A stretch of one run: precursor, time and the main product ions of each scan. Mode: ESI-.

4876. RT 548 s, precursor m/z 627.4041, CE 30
84.005   82,
95.090   92,
130.135   79,
136.155   87,
137.040   100,
232.800   79,
291.253   79,
376.879   75,
458.205   88,
478.126   83

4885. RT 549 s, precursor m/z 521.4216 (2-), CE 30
112.986   100,
142.025   2,
173.490   5,
180.973   33,
239.165   26,
248.961   51,
281.249   19,
295.630   2,
316.947   6,
325.682   2

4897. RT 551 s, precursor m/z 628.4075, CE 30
99.924   70,
106.963   76,
115.874   70,
135.051   72,
242.037   77,
406.656   100,
428.214   70

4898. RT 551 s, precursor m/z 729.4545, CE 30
112.986   70,
233.116   40,
281.249   47,
311.223   100,
333.204   25,
366.998   14,
593.478   17,
611.797   14,
615.461   25,
661.516   68

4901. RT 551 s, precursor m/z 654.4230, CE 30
91.105   89,
97.080   78,
99.040   84,
268.323   83,
290.148   75,
378.186   83,
396.773   80,
408.185   100,
467.342   91,
596.051   81

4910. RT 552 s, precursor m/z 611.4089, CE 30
84.036   68,
194.033   100,
239.079   66,
273.112   65,
342.052   62,
359.875   70,
422.713   79

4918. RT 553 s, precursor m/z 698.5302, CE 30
75.965   29,
107.048   29,
115.113   27,
281.250   44,
330.887   37,
494.339   100,
635.510   35

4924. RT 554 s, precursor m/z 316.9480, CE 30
112.985   100

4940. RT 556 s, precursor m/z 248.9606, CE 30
97.100   2,
112.986   100,
150.112   2

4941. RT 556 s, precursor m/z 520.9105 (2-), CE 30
112.986   100,
168.702   1,
173.490   7,
180.973   34,
239.153   1,
248.961   56,
269.193   1,
316.948   7,
407.812   1,
757.514   1

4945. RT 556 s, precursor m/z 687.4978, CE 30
127.051   100,
145.061   40,
189.860   43,
408.988   49,
452.062   49,
493.336   58,
507.258   44,
522.762   43,
616.021   42

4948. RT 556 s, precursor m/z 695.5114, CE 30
205.016   89,
213.153   75,
213.988   83,
237.003   74,
279.232   97,
312.341   76,
467.828   100,
486.332   85

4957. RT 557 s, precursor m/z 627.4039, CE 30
142.075   73,
395.480   83,
462.320   90,
484.749   91,
519.130   76,
552.514   83,
552.561   82,
566.978   77,
613.612   89,
619.663   100

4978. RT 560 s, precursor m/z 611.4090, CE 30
104.017   63,
175.892   71,
278.695   70,
291.197   67,
307.211   67,
327.218   100,
350.789   64,
424.228   70,
515.196   68,
539.569   74

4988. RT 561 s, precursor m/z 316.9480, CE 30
112.985   100

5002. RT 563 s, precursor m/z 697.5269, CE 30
85.005   8,
105.015   8,
279.232   22,
281.249   100,
313.239   17,
441.288   22,
459.296   11,
474.394   9,
493.335   41,
629.468   37

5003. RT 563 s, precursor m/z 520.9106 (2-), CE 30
78.157   2,
102.362   2,
112.986   100,
173.485   3,
180.973   39,
248.961   54,
316.948   5,
448.503   2,
540.497   2,
736.151   2

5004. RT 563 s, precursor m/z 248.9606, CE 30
78.674   2,
109.165   3,
112.986   100,
173.488   22

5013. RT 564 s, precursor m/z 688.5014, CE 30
81.867   67,
128.919   74,
136.035   72,
144.997   60,
202.205   72,
405.901   100,
548.174   78,
594.990   77,
598.015   78,
660.880   91

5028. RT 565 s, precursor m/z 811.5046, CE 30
100.934   100,
119.094   8,
158.975   43,
167.121   9,
279.232   10,
329.784   8,
416.392   9,
423.990   9,
427.030   8,
568.167   8

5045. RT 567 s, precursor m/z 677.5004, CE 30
76.100   88,
84.024   92,
130.976   81,
184.942   83,
426.053   100,
534.241   91,
553.792   88

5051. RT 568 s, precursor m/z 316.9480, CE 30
112.985   100,
173.488   5

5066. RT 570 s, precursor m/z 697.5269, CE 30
170.180   8,
206.193   8,
230.182   7,
261.971   7,
279.233   7,
281.249   100,
321.251   8,
493.337   12,
552.889   9,
629.466   22

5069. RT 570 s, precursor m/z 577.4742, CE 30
278.221   16,
279.234   93,
280.236   100,
281.239   56,
295.228   49,
296.231   67,
297.234   26,
297.244   22,
313.239   9,
314.241   15

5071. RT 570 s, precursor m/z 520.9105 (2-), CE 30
112.986   100,
173.483   7,
173.493   6,
180.973   37,
248.961   61,
316.948   7,
448.454   2,
590.952   2,
741.334   2,
923.592   2

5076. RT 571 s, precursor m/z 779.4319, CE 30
96.077   13,
112.986   100,
126.905   65,
155.826   12,
197.863   13,
279.233   51,
295.228   82,
303.976   13,
575.470   28,
597.451   36

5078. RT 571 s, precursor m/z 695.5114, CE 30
171.073   20,
281.249   100,
311.223   35,
405.912   20,
454.325   21,
567.117   22,
614.064   21

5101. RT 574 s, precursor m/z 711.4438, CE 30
112.985   85,
114.979   12,
250.927   12,
277.218   20,
278.221   16,
279.233   96,
295.228   100,
575.470   34,
577.388   13,
597.450   31

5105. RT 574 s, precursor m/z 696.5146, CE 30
79.930   30,
124.989   35,
162.050   26,
209.039   29,
210.261   30,
239.202   71,
277.218   100,
357.665   33,
562.741   34,
612.083   35

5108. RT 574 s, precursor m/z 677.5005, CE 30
126.905   84,
228.130   82,
249.984   97,
279.305   97,
561.979   100

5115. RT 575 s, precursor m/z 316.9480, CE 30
112.986   100

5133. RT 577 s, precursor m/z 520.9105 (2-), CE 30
112.986   100,
123.087   2,
173.481   3,
173.490   12,
180.973   33,
248.961   57,
316.949   6,
584.712   2,
890.939   2,
1027.739   2

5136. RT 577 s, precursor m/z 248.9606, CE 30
112.986   100,
134.121   3,
138.154   3,
144.017   3,
212.188   3

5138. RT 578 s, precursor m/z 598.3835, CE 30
105.008   6,
151.040   14,
195.030   100,
196.033   34,
252.319   6,
275.722   6,
362.010   6,
406.668   6,
420.356   14,
598.383   87

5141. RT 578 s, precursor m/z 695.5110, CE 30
88.091   40,
89.913   32,
101.948   34,
121.142   39,
253.887   39,
281.249   100,
311.222   50,
325.105   36,
355.321   75,
409.320   52

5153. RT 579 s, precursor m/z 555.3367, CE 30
80.994   4,
100.060   5,
159.887   4,
326.039   4,
339.327   39,
392.099   4,
394.983   4,
453.511   3,
476.709   5,
555.336   100

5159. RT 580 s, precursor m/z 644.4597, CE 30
148.831   71,
148.838   24,
148.843   27,
148.849   30,
278.221   23,
279.233   100,
280.237   83,
295.229   84,
296.231   59,
598.454   41

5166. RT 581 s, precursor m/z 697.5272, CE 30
83.119   19,
98.054   20,
99.035   16,
137.936   17,
181.184   19,
255.233   18,
281.249   47,
361.932   19,
462.408   19,
661.517   100

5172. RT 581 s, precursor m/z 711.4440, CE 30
112.986   39,
251.202   22,
253.217   40,
254.221   24,
277.217   100,
278.221   83,
279.233   45,
280.237   12,
295.229   27,
597.452   21

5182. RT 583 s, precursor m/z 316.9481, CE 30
112.986   100

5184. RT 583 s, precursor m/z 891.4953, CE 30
112.985   6,
247.247   5,
281.249   6,
405.278   4,
445.268   4,
669.519   5,
687.426   4,
687.533   100,
687.596   7,
737.832   4

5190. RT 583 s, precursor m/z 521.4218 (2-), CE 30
112.986   100,
173.487   31,
180.973   35,
227.202   49,
248.961   51,
281.249   9,
293.212   14,
311.223   13,
316.949   5,
521.422   7

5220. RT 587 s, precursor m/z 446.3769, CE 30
78.041   7,
99.081   7,
107.890   7,
129.018   8,
156.127   8,
177.867   8,
263.861   7,
338.908   7,
409.024   7,
446.377   100

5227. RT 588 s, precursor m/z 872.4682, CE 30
112.985   3,
140.012   3,
196.038   1,
277.217   100,
279.233   72,
456.252   2,
458.271   1,
474.264   2,
476.279   6,
736.493   21

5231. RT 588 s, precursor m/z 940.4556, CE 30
109.027   2,
112.986   17,
126.088   2,
277.217   100,
279.233   71,
299.108   2,
363.952   2,
476.280   5,
711.416   2,
736.493   32

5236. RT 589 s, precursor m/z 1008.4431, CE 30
112.986   44,
224.004   7,
277.217   100,
279.233   63,
381.421   7,
406.692   7,
406.957   8,
648.638   8,
696.164   7,
736.493   55

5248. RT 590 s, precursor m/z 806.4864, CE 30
104.029   6,
146.854   5,
171.834   6,
277.217   100,
278.221   85,
279.233   47,
280.237   65,
281.239   20,
446.503   6

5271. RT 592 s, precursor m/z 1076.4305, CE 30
148.808   30,
148.817   41,
148.825   69,
148.835   100,
148.844   59,
148.852   36,
148.862   24,
279.232   29,
281.348   26,
663.851   25

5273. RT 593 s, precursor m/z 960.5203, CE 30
112.986   100,
116.870   2,
128.020   2,
180.973   3,
277.217   2,
279.233   2,
384.878   2,
558.336   2,
837.697   2,
915.600   2

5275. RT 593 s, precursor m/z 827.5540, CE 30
230.819   5,
277.218   86,
278.221   100,
279.222   27,
279.233   52,
280.237   88,
281.240   56,
282.242   17,
506.315   10,
767.536   16

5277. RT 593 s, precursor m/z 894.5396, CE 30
104.136   6,
112.986   100,
113.989   6,
114.990   9,
267.306   6,
337.011   6,
407.042   6,
706.704   6,
864.252   6,
874.124   7

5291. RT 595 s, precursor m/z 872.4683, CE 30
112.985   4,
140.012   4,
153.038   3,
267.873   3,
277.115   3,
277.217   100,
279.233   65,
476.279   5,
645.974   3,
736.493   21

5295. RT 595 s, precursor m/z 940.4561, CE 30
80.068   9,
112.985   14,
211.909   10,
277.218   100,
279.233   60,
406.829   9,
406.868   9,
589.291   10,
736.493   24,
842.837   9

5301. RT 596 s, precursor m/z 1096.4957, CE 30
112.986   100,
117.024   11,
180.973   28,
193.889   13,
220.167   11,
248.961   13,
358.009   11,
653.355   12,
905.298   13,
906.125   13

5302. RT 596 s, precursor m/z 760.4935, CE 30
146.014   12,
154.961   13,
203.103   12,
213.185   15,
257.227   19,
279.233   100,
281.250   16,
301.217   41,
406.351   14,
685.674   14

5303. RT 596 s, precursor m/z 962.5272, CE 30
112.986   100,
148.810   20,
148.819   27,
148.829   51,
148.839   50,
148.848   26,
148.857   22,
502.777   15,
948.659   16,
959.309   16

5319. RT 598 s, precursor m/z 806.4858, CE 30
148.819   23,
148.825   22,
148.831   66,
148.838   24,
148.843   28,
148.849   28,
277.217   85,
278.221   100,
279.233   55,
280.236   74

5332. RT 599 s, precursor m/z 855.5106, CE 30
112.986   100,
135.895   6,
190.854   6,
220.094   6,
449.145   7,
524.736   7,
599.399   8,
659.513   15,
846.846   7

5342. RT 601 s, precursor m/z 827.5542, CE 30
168.043   6,
277.218   78,
278.221   100,
279.222   18,
279.233   48,
280.237   84,
281.239   42,
282.242   14,
412.847   5,
767.533   14

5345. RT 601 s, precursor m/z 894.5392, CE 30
79.965   8,
82.015   6,
102.086   6,
112.986   100,
113.068   6,
113.989   8,
269.277   10,
537.900   9

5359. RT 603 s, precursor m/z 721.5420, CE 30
78.959   4,
140.125   2,
168.043   16,
169.046   4,
170.048   3,
555.390   2,
659.514   4,
660.516   11,
661.520   100,
671.513   2

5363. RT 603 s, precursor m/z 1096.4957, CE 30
112.986   100,
180.973   10,
248.960   15,
266.121   9,
271.730   7,
360.965   9,
409.958   10,
809.807   8,
857.292   8,
975.378   8

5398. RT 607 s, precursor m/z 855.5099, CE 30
112.986   100,
126.024   7,
186.983   9,
254.798   8,
407.808   9,
428.334   9,
533.580   8,
595.544   8,
659.513   18,
784.996   8

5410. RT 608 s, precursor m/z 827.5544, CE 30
190.194   12,
277.217   78,
278.221   100,
279.236   73,
280.238   75,
281.240   47,
406.359   12,
426.011   12,
624.144   12,
676.998   15

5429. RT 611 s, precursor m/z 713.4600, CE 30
112.986   64,
253.218   71,
254.221   45,
279.233   100,
280.237   78,
281.249   54,
295.228   65,
577.484   20,
599.465   38,
645.497   15

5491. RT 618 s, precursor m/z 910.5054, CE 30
82.914   5,
112.986   100,
137.907   5,
193.861   5,
264.951   5,
466.717   5,
475.907   5,
704.142   5,
834.406   7,
847.231   6

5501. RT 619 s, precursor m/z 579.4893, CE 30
278.221   19,
281.249   100,
282.252   94,
283.255   59,
295.228   43,
296.231   73,
297.234   28,
297.244   21,
314.243   12,
579.497   12

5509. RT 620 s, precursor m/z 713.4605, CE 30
140.012   6,
253.218   8,
254.221   6,
255.233   42,
256.237   27,
277.218   100,
278.221   83,
279.233   14,
280.237   11,
645.499   4

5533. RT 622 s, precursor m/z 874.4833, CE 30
112.985   2,
140.011   1,
279.233   100,
458.269   1,
476.279   5,
738.508   16

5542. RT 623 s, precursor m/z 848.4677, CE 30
241.012   11,
255.233   34,
269.249   5,
270.251   4,
277.217   100,
279.233   11,
452.278   6,
568.296   4,
701.921   4,
712.490   19

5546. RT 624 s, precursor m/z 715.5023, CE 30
140.011   7,
255.233   30,
256.237   31,
257.239   18,
258.242   7,
277.217   62,
278.221   100,
279.223   60,
280.226   21,
715.503   4

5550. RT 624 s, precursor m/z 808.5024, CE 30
152.996   4,
196.038   3,
277.217   4,
279.233   100,
280.237   88,
281.239   36,
283.265   8,
477.284   4,
478.285   3,
740.516   11

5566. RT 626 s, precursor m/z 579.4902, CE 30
278.221   10,
281.249   100,
282.252   55,
283.255   31,
295.228   23,
296.231   45,
297.243   32,
314.242   9,
315.256   6,
579.499   10

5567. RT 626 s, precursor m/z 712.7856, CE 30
140.012   3,
196.038   2,
253.218   1,
255.233   37,
277.218   100,
279.233   3,
452.279   3

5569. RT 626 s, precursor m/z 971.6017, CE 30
120.994   88,
203.076   90,
217.115   85,
262.816   84,
356.882   94,
368.405   89,
813.749   100

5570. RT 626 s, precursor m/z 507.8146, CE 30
128.058   78,
307.752   87,
351.106   100,
406.014   84,
411.450   90,
453.448   94,
463.893   82,
470.936   85

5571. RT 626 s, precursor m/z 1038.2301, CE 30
179.127   88,
243.846   73,
259.872   87,
284.046   79,
361.704   77,
407.411   100,
484.749   92,
511.397   80,
546.780   82,
579.748   86

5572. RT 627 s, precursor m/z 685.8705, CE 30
75.677   14,
117.215   15,
120.516   14,
122.933   16,
139.453   18,
143.118   14,
173.486   100,
184.382   15,
299.836   17

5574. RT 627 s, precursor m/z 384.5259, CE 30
94.014   95,
97.118   100,
112.929   88,
127.841   84,
144.143   82,
158.057   83,
310.364   95,
338.180   94

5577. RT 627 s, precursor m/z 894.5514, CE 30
112.985   100,
173.488   4,
279.233   8

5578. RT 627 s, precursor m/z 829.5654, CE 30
168.043   2,
224.069   1,
279.233   79,
280.237   100,
281.239   57,
282.242   16,
505.313   2,
506.316   4,
507.318   2,
769.549   11

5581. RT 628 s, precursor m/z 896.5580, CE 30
112.986   100,
113.989   10,
114.990   6,
279.233   8,
280.236   5,
407.032   4,
598.525   4,
698.407   3,
846.079   3,
875.811   3

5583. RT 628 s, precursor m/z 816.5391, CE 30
168.043   1,
224.069   1,
279.233   100,
486.301   1,
504.311   3,
766.539   5

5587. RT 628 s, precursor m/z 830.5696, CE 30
168.043   2,
279.233   57,
280.236   100,
281.239   72,
282.242   30,
283.245   7,
400.255   2,
506.317   3,
507.319   5,
770.554   9

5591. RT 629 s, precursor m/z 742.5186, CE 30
148.819   15,
148.830   22,
148.841   16,
148.850   9,
277.217   12,
278.221   13,
279.234   100,
280.237   73,
281.238   56,
282.241   27

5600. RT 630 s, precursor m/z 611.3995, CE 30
79.957   1,
87.092   1,
134.145   1,
164.937   1,
202.091   1,
246.750   1,
259.172   1,
395.390   31,
417.795   1,
611.399   100

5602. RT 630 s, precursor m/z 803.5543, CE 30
253.218   19,
254.220   31,
255.234   17,
256.237   33,
257.240   20,
277.217   67,
278.221   100,
279.224   61,
280.238   57,
743.535   31

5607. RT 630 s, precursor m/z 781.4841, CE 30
148.818   17,
148.827   22,
148.838   21,
148.848   12,
148.858   9,
255.233   39,
256.236   17,
277.217   100,
278.221   95,
713.494   13

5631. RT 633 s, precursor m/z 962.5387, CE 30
112.986   100,
279.232   7,
311.282   4,
349.657   4,
460.714   4,
622.517   4,
639.230   5,
769.187   5

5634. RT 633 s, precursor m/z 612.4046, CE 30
99.091   3,
223.812   3,
278.030   3,
301.030   3,
395.390   6,
396.394   16,
399.198   3,
526.355   4,
608.291   3,
612.402   100

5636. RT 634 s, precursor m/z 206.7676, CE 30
108.078   13,
112.867   12,
173.481   22,
173.490   100,
176.151   12

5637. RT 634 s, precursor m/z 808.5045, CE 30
195.155   10,
277.217   23,
278.222   27,
279.234   100,
280.236   99,
281.239   28,
282.251   12,
283.266   38,
656.587   10,
740.511   16

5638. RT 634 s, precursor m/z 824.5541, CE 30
168.043   3,
224.070   4,
255.233   6,
257.227   3,
277.218   100,
279.233   92,
301.217   7,
316.294   3,
504.310   4,
764.526   9

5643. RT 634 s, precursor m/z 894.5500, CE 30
112.985   100,
173.491   2,
279.233   8,
766.544   1

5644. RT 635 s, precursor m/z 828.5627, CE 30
168.043   3,
224.069   2,
277.218   3,
278.221   2,
279.233   100,
280.237   97,
281.239   36,
505.314   4,
506.316   3,
768.547   11

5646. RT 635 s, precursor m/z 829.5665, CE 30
168.043   3,
277.217   2,
278.221   3,
279.233   74,
280.237   100,
281.239   52,
282.241   14,
505.314   2,
506.315   3,
769.549   11

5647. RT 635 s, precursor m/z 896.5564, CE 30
100.887   2,
112.986   100,
113.989   7,
114.990   4,
156.119   2,
279.234   6,
280.237   4,
350.005   3,
598.505   3

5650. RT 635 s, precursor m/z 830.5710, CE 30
168.044   3,
278.221   3,
279.233   56,
280.237   100,
281.239   71,
282.242   31,
283.245   6,
506.315   4,
507.319   4,
770.551   11

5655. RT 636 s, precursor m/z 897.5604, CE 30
112.986   100,
116.035   15,
148.816   15,
148.825   34,
148.835   52,
148.845   26,
148.855   23,
540.067   16,
567.587   14,
636.717   15

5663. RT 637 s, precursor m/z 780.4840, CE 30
140.012   3,
255.233   42,
277.217   100,
279.233   7,
379.242   3,
452.280   4,
495.132   4,
555.369   4,
648.406   3,
712.495   9

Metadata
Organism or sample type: Helicoverpa armigera
Instrument: Thermo Fusion Tribrid Orbitrap
Method: negative mode
Time: mid response (12-24 h)
Medium: artificial diet
Treatment: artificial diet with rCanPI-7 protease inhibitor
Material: whole larvae
Run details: sample source: Mid
Dataset: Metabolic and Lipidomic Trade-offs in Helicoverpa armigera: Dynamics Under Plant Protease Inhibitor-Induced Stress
